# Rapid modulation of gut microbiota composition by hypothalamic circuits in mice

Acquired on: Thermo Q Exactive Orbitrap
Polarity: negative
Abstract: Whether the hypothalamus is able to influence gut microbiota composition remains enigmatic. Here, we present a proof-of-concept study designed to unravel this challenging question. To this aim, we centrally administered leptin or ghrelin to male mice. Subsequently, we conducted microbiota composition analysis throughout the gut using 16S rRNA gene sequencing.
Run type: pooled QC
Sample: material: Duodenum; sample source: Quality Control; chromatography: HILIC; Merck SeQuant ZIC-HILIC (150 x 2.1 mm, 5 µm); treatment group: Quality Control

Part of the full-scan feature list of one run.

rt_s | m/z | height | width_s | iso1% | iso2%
1538 | 160.8982 | 3.8e4 | 52 | - | -
1538 | 316.8745 | 3.7e4 | 109 | - | -
1538 | 201.1255 | 2.9e4 | 29 | - | -
1541 | 91.0233 | 6.4e4 | 93 | - | -
1541 | 91.0217 | 5.0e4 | 13 | - | -
1541 | 130.9934 | 4.8e4 | 74 | - | -
1544 | 232.9319 | 3.7e4 | 16 | - | -
1544 | 136.0357 | 3.7e4 | 58 | - | -
1547 | 235.9266 | 6.9e4 | 10 | - | -
1547 | 187.8705 | 6.9e4 | 119 | - | -
1547 | 238.9320 | 6.0e4 | 202 | - | -
1547 | 335.8912 | 4.2e4 | 22 | - | -
1547 | 375.2754 | 3.2e4 | 23 | - | -
1550 | 182.9810 | 1.4e5 | 29 | - | -
1550 | 147.9713 | 3.4e4 | 48 | - | -
1550 | 127.9406 | 2.7e4 | 29 | - | -
1554 | 132.8691 | 6.2e5 | 576 | - | -
1554 | 68.9958 | 5.3e5 | 22 | - | -
1554 | 142.9829 | 7.9e4 | 45 | - | -
1554 | 195.0517 | 6.6e4 | 45 | - | -
1554 | 220.8736 | 4.6e4 | 22 | - | -
1554 | 254.0151 | 4.2e4 | 68 | - | -
1554 | 201.9068 | 3.6e4 | 26 | - | -
1554 | 316.9485 | 2.4e4 | 26 | - | -
1557 | 209.9496 | 9.0e4 | 109 | - | -
1557 | 91.9906 | 6.7e4 | 22 | - | -
1557 | 210.8677 | 4.0e4 | 61 | - | -
1560 | 90.9807 | 3.6e5 | 45 | - | -
1560 | 91.0154 | 1.6e5 | 16 | - | -
1560 | 194.1041 | 8.9e4 | 559 | - | -
1560 | 61.9897 | 4.5e4 | 22 | - | -
1563 | 168.8372 | 1.3e5 | 128 | - | -
1563 | 163.9299 | 4.0e4 | 132 | - | -
1563 | 178.9213 | 3.6e4 | 26 | - | -
1563 | 144.0677 | 3.4e4 | 74 | - | -
1570 | 68.9958 | 5.9e5 | 32 | - | -
1570 | 182.9977 | 1.5e5 | 125 | - | -
1570 | 187.8528 | 9.1e4 | 103 | - | -
1570 | 286.9507 | 6.7e4 | 74 | - | -
1570 | 265.9506 | 4.9e4 | 29 | - | -
1570 | 164.9581 | 4.8e4 | 125 | - | -
1570 | 172.9422 | 4.0e4 | 29 | - | -
1570 | 153.9010 | 3.6e4 | 42 | - | -
1573 | 157.9716 | 3.1e4 | 19 | - | -
1576 | 138.8613 | 4.6e4 | 90 | - | -
1576 | 145.8633 | 3.7e4 | 38 | - | -
1576 | 343.8936 | 3.6e4 | 64 | - | -
1579 | 235.9264 | 6.4e4 | 26 | - | -
1579 | 90.9857 | 5.4e4 | 64 | - | -
1579 | 196.9211 | 3.5e4 | 32 | - | -
1582 | 282.9405 | 4.7e4 | 45 | - | -
1586 | 286.9117 | 5.2e4 | 116 | - | -
1586 | 238.8585 | 5.1e4 | 38 | - | -
1586 | 159.0673 | 4.1e4 | 64 | - | -
1586 | 158.0832 | 3.9e4 | 93 | - | -
1586 | 184.9030 | 3.9e4 | 51 | - | -
1586 | 148.0450 | 3.5e4 | 26 | - | -
1586 | 134.0189 | 2.5e4 | 29 | - | -
1589 | 210.9697 | 3.3e4 | 32 | - | -
1592 | 91.0275 | 3.5e5 | 16 | - | -
1592 | 214.9541 | 4.8e4 | 215 | - | -
1595 | 235.9538 | 6.5e5 | 177 | - | -
1595 | 240.9023 | 1.0e5 | 132 | - | -
1595 | 183.0005 | 7.4e4 | 38 | - | -
1595 | 187.9351 | 5.9e4 | 222 | - | -
1595 | 183.0048 | 5.6e4 | 70 | - | -
1595 | 272.8822 | 3.9e4 | 26 | - | -
1595 | 299.9311 | 3.4e4 | 80 | - | -
1598 | 215.8811 | 1.8e5 | 125 | - | -
1598 | 236.9535 | 8.5e4 | 64 | - | -
1598 | 313.9309 | 7.0e4 | 54 | - | -
1598 | 132.0314 | 5.9e4 | 154 | - | -
1598 | 117.9299 | 4.4e4 | 32 | - | -
1598 | 142.9763 | 2.9e4 | 16 | - | -
1602 | 90.9812 | 4.1e5 | 29 | - | -
1602 | 189.9324 | 1.0e5 | 173 | - | -
1602 | 136.8958 | 3.9e4 | 51 | - | -
1605 | 143.0362 | 3.7e4 | 74 | - | -
1605 | 223.9003 | 2.4e4 | 16 | - | -
1608 | 197.8085 | 3.3e5 | 13 | - | -
1608 | 225.0619 | 1.4e5 | 16 | - | -
1608 | 195.0518 | 9.8e4 | 19 | - | -
1608 | 194.9894 | 4.2e4 | 48 | - | -
1608 | 228.9042 | 4.2e4 | 29 | - | -
1608 | 278.8568 | 3.8e4 | 26 | - | -
1608 | 316.8745 | 3.2e4 | 48 | - | -
1611 | 117.0205 | 8.6e5 | 13 | - | -
1611 | 195.8116 | 2.5e5 | 19 | - | -
1611 | 199.8054 | 1.7e5 | 19 | - | -
1611 | 116.0366 | 1.2e5 | 13 | - | -
1611 | 145.0517 | 1.2e5 | 16 | - | -
1611 | 219.0147 | 9.8e4 | 16 | - | -
1611 | 129.0400 | 9.1e4 | 67 | - | -
1611 | 193.0362 | 6.7e4 | 100 | - | -
1611 | 99.0095 | 5.8e4 | 29 | - | -
1611 | 144.0677 | 5.7e4 | 29 | - | -
1611 | 162.8332 | 5.6e4 | 19 | - | -
1611 | 187.0985 | 5.6e4 | 64 | - | -
1611 | 130.0884 | 5.0e4 | 32 | - | -
1611 | 136.0357 | 4.9e4 | 145 | - | -
1611 | 159.0785 | 3.4e4 | 29 | - | -
1614 | 91.0286 | 2.0e5 | 22 | - | -
1618 | 452.3017 | 7.7e4 | 160 | - | -
1618 | 313.9309 | 5.8e4 | 84 | - | -
1618 | 126.0209 | 5.7e4 | 16 | - | -
1618 | 183.0046 | 5.4e4 | 32 | - | -
1618 | 255.9219 | 4.1e4 | 93 | - | -
1618 | 157.9718 | 3.7e4 | 35 | - | -
1618 | 144.9786 | 3.6e4 | 32 | - | -
1618 | 403.3071 | 2.8e4 | 26 | - | -
1621 | 117.0571 | 5.6e4 | 135 | - | -
1621 | 229.9375 | 4.5e4 | 58 | - | -
1621 | 375.2755 | 4.0e4 | 22 | - | -
1621 | 115.0161 | 3.7e4 | 19 | - | -
1621 | 164.9389 | 3.4e4 | 35 | - | -
1621 | 155.8753 | 3.0e4 | 22 | - | -
1624 | 169.0515 | 1.1e5 | 86 | - | -
1624 | 145.9509 | 9.0e4 | 96 | - | -
1624 | 181.9481 | 7.9e4 | 247 | - | -
1624 | 146.9841 | 7.6e4 | 71 | - | -
1624 | 153.9011 | 5.6e4 | 151 | - | -
1624 | 62.9853 | 5.5e4 | 90 | - | -
1624 | 176.8442 | 4.0e4 | 58 | - | -
1624 | 181.0378 | 3.8e4 | 45 | - | -
1624 | 245.9023 | 3.5e4 | 38 | - | -
1624 | 312.9289 | 3.2e4 | 26 | - | -
1627 | 68.9958 | 7.2e5 | 13 | - | -
1627 | 90.9815 | 3.3e5 | 42 | - | -
1627 | 108.9031 | 3.9e4 | 39 | - | -
1627 | 191.9295 | 3.6e4 | 22 | - | -
1627 | 127.9405 | 3.5e4 | 29 | - | -
1627 | 165.9070 | 3.1e4 | 32 | - | -
1630 | 91.0137 | 1.1e5 | 32 | - | -
1630 | 199.8875 | 9.5e4 | 234 | - | -
1630 | 210.8677 | 4.8e4 | 125 | - | -
1630 | 322.8389 | 4.6e4 | 157 | - | -
1634 | 182.9828 | 2.8e5 | 93 | - | -
1634 | 187.8550 | 9.0e4 | 22 | - | -
1634 | 94.0121 | 8.1e4 | 77 | - | -
1634 | 248.8870 | 7.0e4 | 109 | - | -
1634 | 349.8580 | 5.1e4 | 132 | - | -
1637 | 157.9772 | 2.0e5 | 292 | - | -
1637 | 189.8499 | 5.8e4 | 23 | - | -
1637 | 154.9972 | 3.9e4 | 42 | - | -
1637 | 174.9567 | 2.9e4 | 23 | - | -
1640 | 63.9925 | 1.0e5 | 173 | - | -
1640 | 183.0044 | 5.0e4 | 29 | - | -
1643 | 212.8853 | 4.5e5 | 122 | - | -
1643 | 170.8850 | 9.8e4 | 84 | - | -
1643 | 139.0161 | 3.2e4 | 39 | - | -
1647 | 91.0276 | 3.8e5 | 61 | - | -
1647 | 182.9973 | 2.2e5 | 161 | - | -
1647 | 237.9504 | 6.2e4 | 99 | - | -
1647 | 164.0726 | 5.2e4 | 93 | - | -
1647 | 181.9007 | 3.6e4 | 23 | - | -
1647 | 265.1477 | 3.3e4 | 42 | - | -
1650 | 168.8880 | 3.1e5 | 119 | - | -
1650 | 289.9019 | 1.8e5 | 125 | - | -
1650 | 163.8739 | 1.1e5 | 176 | - | -
1650 | 347.8610 | 8.0e4 | 132 | - | -
1650 | 264.8800 | 7.9e4 | 116 | - | -
1650 | 403.3065 | 5.0e4 | 26 | - | -
1650 | 320.8419 | 4.3e4 | 157 | - | -
1650 | 294.8965 | 3.1e4 | 42 | - | -
1653 | 68.9958 | 7.3e5 | 32 | - | -
1653 | 170.8718 | 2.0e5 | 132 | - | -
1653 | 210.9321 | 1.6e5 | 180 | - | -
1653 | 213.8841 | 1.6e5 | 138 | - | -
1653 | 401.8987 | 6.3e4 | 135 | - | -
1653 | 173.0100 | 3.9e4 | 52 | - | -
1653 | 265.9118 | 3.3e4 | 16 | - | -
1653 | 101.0256 | 3.1e4 | 19 | - | -
1656 | 186.8984 | 4.4e5 | 241 | - | -
1656 | 316.9212 | 1.9e5 | 173 | - | -
1656 | 187.8723 | 1.1e5 | 32 | - | -
1656 | 124.8923 | 9.7e4 | 103 | - | -
1656 | 154.9293 | 4.9e4 | 160 | - | -
1656 | 327.2334 | 3.4e4 | 45 | - | -
1656 | 125.0368 | 3.0e4 | 32 | - | -
1660 | 188.8955 | 1.5e5 | 87 | - | -
1660 | 172.9587 | 1.4e5 | 202 | - | -
1660 | 146.9730 | 6.5e4 | 23 | - | -
1660 | 90.9901 | 5.5e4 | 87 | - | -
1660 | 201.9067 | 3.4e4 | 52 | - | -
1663 | 187.8700 | 1.1e5 | 116 | - | -
1663 | 222.8301 | 4.2e4 | 16 | - | -
1663 | 312.9288 | 4.1e4 | 19 | - | -
1663 | 174.8658 | 3.7e4 | 51 | - | -
1663 | 272.8823 | 3.5e4 | 32 | - | -
1663 | 205.8402 | 3.4e4 | 23 | - | -
1666 | 122.8955 | 3.0e5 | 270 | - | -
1666 | 157.8844 | 8.3e4 | 173 | - | -
1666 | 291.8990 | 7.3e4 | 64 | - | -
1666 | 160.8980 | 4.3e4 | 74 | - | -
1666 | 162.8772 | 3.2e4 | 45 | - | -
1669 | 182.9816 | 3.1e5 | 77 | - | -
1669 | 182.9809 | 2.3e5 | 135 | - | -
1669 | 84.9912 | 1.4e5 | 254 | - | -
1669 | 183.0004 | 1.0e5 | 39 | - | -
1669 | 187.8532 | 1.0e5 | 138 | - | -
1669 | 187.9425 | 8.7e4 | 96 | - | -
1669 | 189.8707 | 8.1e4 | 202 | - | -
1669 | 217.8780 | 7.3e4 | 116 | - | -
1669 | 214.8917 | 7.3e4 | 215 | - | -
1669 | 162.8330 | 6.6e4 | 112 | - | -
1669 | 160.8359 | 5.7e4 | 45 | - | -
1669 | 139.8739 | 5.5e4 | 90 | - | -
1669 | 84.0096 | 5.3e4 | 129 | - | -
1669 | 299.9188 | 4.3e4 | 39 | - | -
1669 | 272.9115 | 3.8e4 | 52 | - | -
1669 | 117.9299 | 3.6e4 | 51 | - | -
1669 | 266.9245 | 3.0e4 | 29 | - | -
1672 | 188.8622 | 4.8e5 | 228 | - | -
1672 | 190.8595 | 2.5e5 | 247 | - | -
1672 | 194.0829 | 3.7e4 | 19 | - | -
1676 | 143.8662 | 3.6e5 | 205 | - | -
1676 | 224.9091 | 1.5e5 | 299 | - | -
1676 | 317.8304 | 1.4e5 | 90 | - | -
1676 | 265.8506 | 1.3e5 | 68 | - | -
1676 | 267.8475 | 7.6e4 | 55 | - | -
1676 | 209.9196 | 6.8e4 | 122 | - | -
1676 | 209.9348 | 5.9e4 | 116 | - | -
1676 | 246.9271 | 4.0e4 | 118 | - | -
1676 | 453.2857 | 3.9e4 | 100 | - | -
1676 | 303.0833 | 3.7e4 | 67 | - | -
1676 | 190.8555 | 3.7e4 | 87 | - | -
1676 | 319.8272 | 3.3e4 | 38 | - | -
1676 | 192.0342 | 2.7e4 | 74 | - | -
1676 | 423.2752 | 2.6e4 | 35 | - | -
1679 | 68.9958 | 8.5e5 | 19 | - | -
1679 | 191.9295 | 3.1e4 | 19 | - | -
1679 | 122.0011 | 2.8e4 | 42 | - | -
1679 | 240.8557 | 2.5e4 | 32 | - | -
1685 | 186.8649 | 1.4e5 | 170 | - | -
1685 | 162.8951 | 6.8e4 | 68 | - | -
1685 | 417.8725 | 6.4e4 | 48 | - | -
1685 | 100.9344 | 4.0e4 | 29 | - | -
1685 | 139.0160 | 3.3e4 | 32 | - | -
1685 | 155.8754 | 2.7e4 | 32 | - | -
1689 | 182.9818 | 3.4e5 | 93 | - | -
1689 | 197.8904 | 2.9e5 | 295 | - | -
1689 | 262.8829 | 1.1e5 | 167 | - | -
1689 | 332.8951 | 1.1e5 | 132 | - | -
1689 | 112.9910 | 7.4e4 | 64 | - | -
1689 | 363.8347 | 4.8e4 | 93 | - | -
1689 | 229.0131 | 4.1e4 | 26 | - | -
1689 | 127.8713 | 3.5e4 | 58 | - | -
1689 | 280.8540 | 3.4e4 | 61 | - | -
1692 | 141.8691 | 5.1e5 | 266 | - | -
1692 | 207.9191 | 2.9e5 | 240 | - | -
1692 | 315.8334 | 1.8e5 | 112 | - | -
1692 | 240.9109 | 1.4e5 | 148 | - | -
1692 | 128.8793 | 9.4e4 | 180 | - | -
1692 | 183.0052 | 9.1e4 | 32 | - | -
1692 | 221.8428 | 7.2e4 | 61 | - | -
1692 | 374.8800 | 7.1e4 | 141 | - | -
1692 | 229.9375 | 6.0e4 | 48 | - | -
1692 | 262.8535 | 5.5e4 | 116 | - | -
1692 | 238.8585 | 4.9e4 | 157 | - | -
1692 | 136.8958 | 4.6e4 | 45 | - | -
1692 | 390.8538 | 4.4e4 | 122 | - | -
1692 | 144.9786 | 4.3e4 | 118 | - | -
1692 | 158.0833 | 3.4e4 | 103 | - | -
1692 | 187.8501 | 3.2e4 | 23 | - | -
1692 | 336.8154 | 3.0e4 | 29 | - | -
1692 | 155.0473 | 3.0e4 | 39 | - | -
1692 | 239.8588 | 2.6e4 | 29 | - | -
1695 | 208.9351 | 3.6e5 | 199 | - | -
1695 | 90.9813 | 3.0e5 | 42 | - | -
1695 | 126.8822 | 1.3e5 | 157 | - | -
1695 | 375.2754 | 5.5e4 | 96 | - | -
1695 | 316.9101 | 5.1e4 | 109 | - | -
1695 | 90.9866 | 4.3e4 | 74 | - | -
1695 | 98.0257 | 3.7e4 | 16 | - | -
1695 | 159.0323 | 2.6e4 | 38 | - | -
1698 | 232.9318 | 6.9e4 | 119 | - | -
1698 | 162.8472 | 4.5e4 | 32 | - | -
1698 | 160.8504 | 4.4e4 | 23 | - | -
1698 | 183.8493 | 3.5e4 | 90 | - | -
1701 | 91.0276 | 2.8e5 | 64 | - | -
1701 | 192.8563 | 5.3e4 | 221 | - | -
1701 | 282.8407 | 2.8e4 | 13 | - | -
1705 | 222.8961 | 4.6e4 | 29 | - | -
1708 | 145.8633 | 7.2e4 | 84 | - | -
1708 | 163.9300 | 5.3e4 | 86 | - | -
1708 | 151.9999 | 4.5e4 | 26 | - | -
1711 | 170.8718 | 2.7e5 | 125 | - | -
1711 | 305.8761 | 7.9e4 | 61 | - | -
1711 | 235.8646 | 6.8e4 | 112 | - | -
1711 | 115.0161 | 3.4e4 | 102 | - | -
1714 | 182.8976 | 1.1e5 | 176 | - | -
1714 | 115.0413 | 4.6e4 | 176 | - | -
1714 | 94.0121 | 4.6e4 | 22 | - | -
1717 | 220.8735 | 1.1e5 | 148 | - | -
1717 | 183.0569 | 6.3e4 | 35 | - | -
1717 | 204.9325 | 3.4e4 | 73 | - | -
1721 | 180.9006 | 3.4e5 | 205 | - | -
1721 | 172.8688 | 1.8e5 | 183 | - | -
1724 | 136.9110 | 1.3e5 | 183 | - | -
1724 | 265.8771 | 7.5e4 | 35 | - | -
1724 | 146.9730 | 7.0e4 | 167 | - | -
1724 | 249.9218 | 6.9e4 | 51 | - | -
1724 | 417.8729 | 4.9e4 | 67 | - | -
1724 | 181.9006 | 4.7e4 | 163 | - | -
1724 | 299.9188 | 4.5e4 | 51 | - | -
1724 | 220.9272 | 3.8e4 | 86 | - | -
1724 | 423.2752 | 3.2e4 | 22 | - | -
1724 | 260.8157 | 2.9e4 | 25 | - | -
1724 | 209.0672 | 2.9e4 | 38 | - | -
1727 | 86.0001 | 8.6e5 | 103 | - | -
1727 | 253.8267 | 8.3e4 | 112 | - | -
1727 | 181.9386 | 8.1e4 | 57 | - | -
1727 | 362.9730 | 2.7e4 | 35 | - | -
1730 | 182.9821 | 4.1e5 | 102 | - | -
1730 | 219.8459 | 1.2e5 | 125 | - | -
1730 | 193.8549 | 7.5e4 | 131 | - | -
1730 | 125.8742 | 5.4e4 | 205 | - | -
1730 | 210.9694 | 5.0e4 | 38 | - | -
1730 | 138.9081 | 4.0e4 | 167 | - | -
1730 | 134.0372 | 3.2e4 | 38 | - | -
1733 | 71.0139 | 2.6e5 | 119 | - | -
1733 | 258.8187 | 8.3e4 | 109 | - | -
1733 | 182.9232 | 5.8e4 | 64 | - | -
1733 | 91.0224 | 4.2e4 | 74 | - | -
1733 | 229.9374 | 4.0e4 | 64 | - | -
1733 | 90.9849 | 3.2e4 | 67 | - | -
1737 | 218.8767 | 2.9e5 | 167 | - | -
1737 | 127.9405 | 4.4e4 | 51 | - | -
1737 | 155.0474 | 4.1e4 | 32 | - | -
1737 | 140.0003 | 3.8e4 | 19 | - | -
1737 | 262.9371 | 3.7e4 | 64 | - | -
1737 | 159.0322 | 2.8e4 | 41 | - | -
1740 | 132.9555 | 9.0e4 | 54 | - | -
1740 | 162.8474 | 6.0e4 | 32 | - | -
1740 | 261.8128 | 5.5e4 | 106 | - | -
1740 | 91.0206 | 5.3e4 | 99 | - | -
1740 | 237.8614 | 5.2e4 | 138 | - | -
1740 | 280.8540 | 3.2e4 | 74 | - | -
1740 | 176.8440 | 2.7e4 | 45 | - | -
1743 | 178.9213 | 4.9e4 | 112 | - | -
1746 | 187.8539 | 6.1e4 | 26 | - | -
1749 | 112.9909 | 8.8e4 | 173 | - | -
1752 | 80.9752 | 9.1e5 | 35 | - | -
1752 | 121.9453 | 8.8e5 | 215 | - | -
1752 | 182.9976 | 3.0e5 | 196 | - | -
1752 | 90.9813 | 2.1e5 | 83 | - | -
1752 | 84.0096 | 7.7e4 | 89 | - | -
1752 | 137.0004 | 4.6e4 | 90 | - | -
1752 | 191.0203 | 4.3e4 | 70 | - | -
1752 | 178.9052 | 2.7e4 | 45 | - | -
1756 | 256.8219 | 7.2e4 | 122 | - | -
1756 | 207.8374 | 6.0e4 | 109 | - | -
1756 | 160.8362 | 5.7e4 | 61 | - | -
1756 | 247.9887 | 4.2e4 | 22 | - | -
1756 | 224.8276 | 3.9e4 | 157 | - | -
1756 | 327.2331 | 3.8e4 | 32 | - | -
1756 | 170.0548 | 3.5e4 | 51 | - | -
1756 | 168.8588 | 3.5e4 | 35 | - | -
1756 | 162.0320 | 3.4e4 | 19 | - | -
1759 | 132.9930 | 7.0e5 | 180 | 4 | -
1759 | 146.9730 | 6.0e4 | 22 | - | -
1759 | 222.8302 | 4.5e4 | 109 | - | -
1759 | 136.8956 | 4.4e4 | 77 | - | -
1759 | 112.0166 | 4.2e4 | 48 | - | -
1759 | 339.9275 | 3.5e4 | 32 | - | -
1759 | 181.0376 | 3.4e4 | 71 | - | -
1759 | 62.0014 | 2.5e4 | 86 | - | -
1762 | 147.9713 | 3.6e4 | 74 | - | -
1762 | 120.9291 | 2.1e4 | 42 | - | -
1765 | 154.9319 | 3.5e4 | 145 | - | -
1765 | 304.2360 | 2.3e4 | 26 | - | -
1768 | 140.9817 | 3.8e4 | 22 | - | -
1768 | 167.0472 | 2.6e4 | 35 | - | -
1768 | 143.0361 | 2.3e4 | 74 | - | -
1772 | 187.8725 | 5.7e4 | 45 | - | -
1772 | 134.0372 | 4.1e4 | 16 | - | -
1772 | 122.9770 | 3.3e4 | 32 | - | -
1775 | 112.9826 | 5.9e4 | 35 | - | -
1775 | 61.9752 | 3.1e4 | 176 | - | -
1775 | 166.8374 | 2.7e4 | 29 | - | -
1775 | 188.0107 | 2.2e4 | 32 | - | -
1778 | 129.9375 | 3.5e4 | 67 | - | -
1778 | 121.9525 | 3.4e4 | 119 | - | -
1778 | 453.2855 | 2.2e4 | 22 | - | -
1781 | 182.9817 | 4.4e5 | 116 | - | -
1781 | 70.9462 | 6.9e4 | 38 | - | -
1781 | 127.8713 | 3.0e4 | 45 | - | -
1781 | 174.0419 | 2.2e4 | 19 | - | -
1784 | 222.8962 | 3.8e4 | 55 | - | -
1788 | 106.0422 | 1.2e5 | 22 | - | -
1788 | 299.9187 | 3.5e4 | 48 | - | -
1791 | 89.0251 | 9.1e5 | 26 | - | -
1791 | 229.0130 | 5.9e4 | 48 | - | -
1791 | 164.0726 | 2.7e4 | 71 | - | -
1794 | 215.8771 | 3.7e4 | 29 | - | -
1794 | 100.0048 | 3.6e4 | 45 | - | -
1794 | 162.8329 | 3.6e4 | 32 | - | -
1794 | 251.8383 | 3.4e4 | 71 | - | -
1794 | 303.0831 | 2.6e4 | 58 | - | -
1797 | 200.9557 | 2.7e4 | 32 | - | -
